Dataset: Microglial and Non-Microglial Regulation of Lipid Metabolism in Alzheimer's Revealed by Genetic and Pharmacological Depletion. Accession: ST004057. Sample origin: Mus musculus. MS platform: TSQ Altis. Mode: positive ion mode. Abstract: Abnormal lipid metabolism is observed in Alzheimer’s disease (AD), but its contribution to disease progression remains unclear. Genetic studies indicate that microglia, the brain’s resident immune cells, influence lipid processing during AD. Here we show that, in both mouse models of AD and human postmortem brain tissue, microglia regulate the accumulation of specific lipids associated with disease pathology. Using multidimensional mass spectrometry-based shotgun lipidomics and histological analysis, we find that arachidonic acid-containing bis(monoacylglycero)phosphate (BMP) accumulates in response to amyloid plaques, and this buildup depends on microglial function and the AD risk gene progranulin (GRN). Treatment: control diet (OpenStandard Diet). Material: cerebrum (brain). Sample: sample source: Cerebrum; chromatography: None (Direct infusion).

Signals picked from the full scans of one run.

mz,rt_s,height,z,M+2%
987.3,365,2.5e5,-,-
875.4,365,2.1e5,-,-
935.2,365,2.1e5,-,-
916.5,366,6.9e5,-,-
872.0,366,3.2e5,-,-
922.9,366,2.5e5,-,-
866.9,366,2.4e5,-,-
921.9,366,2.4e5,-,-
962.6,366,2.1e5,-,-
898.1,366,3.4e5,-,-
641.9,366,3.1e5,-,-
642.7,366,2.9e5,-,-
710.1,366,2.5e5,-,-
999.5,366,2.5e5,-,-
975.7,366,2.4e5,-,-
702.6,367,3.6e5,-,-
745.3,367,3.4e5,-,-
966.6,367,3.0e5,-,-
825.8,367,3.0e5,-,-
887.4,367,2.9e5,-,-
928.8,367,2.6e5,-,-
998.3,368,2.1e5,-,-
730.3,369,3.6e5,-,-
936.5,369,3.2e5,-,-
665.4,369,2.5e5,-,-
917.9,370,2.8e5,-,-
876.6,370,3.6e5,-,-
877.1,370,2.7e5,-,-
871.2,370,2.4e5,-,-
924.8,370,2.1e5,-,-
719.5,371,6.3e5,-,-
896.7,371,5.3e5,-,-
721.2,371,3.9e5,-,-
720.1,371,3.5e5,-,-
888.8,371,2.6e5,-,-
857.3,371,2.4e5,-,-
699.6,371,2.2e5,-,-
934.0,372,3.6e5,-,-
934.8,372,3.6e5,-,-
940.1,372,2.9e5,-,-
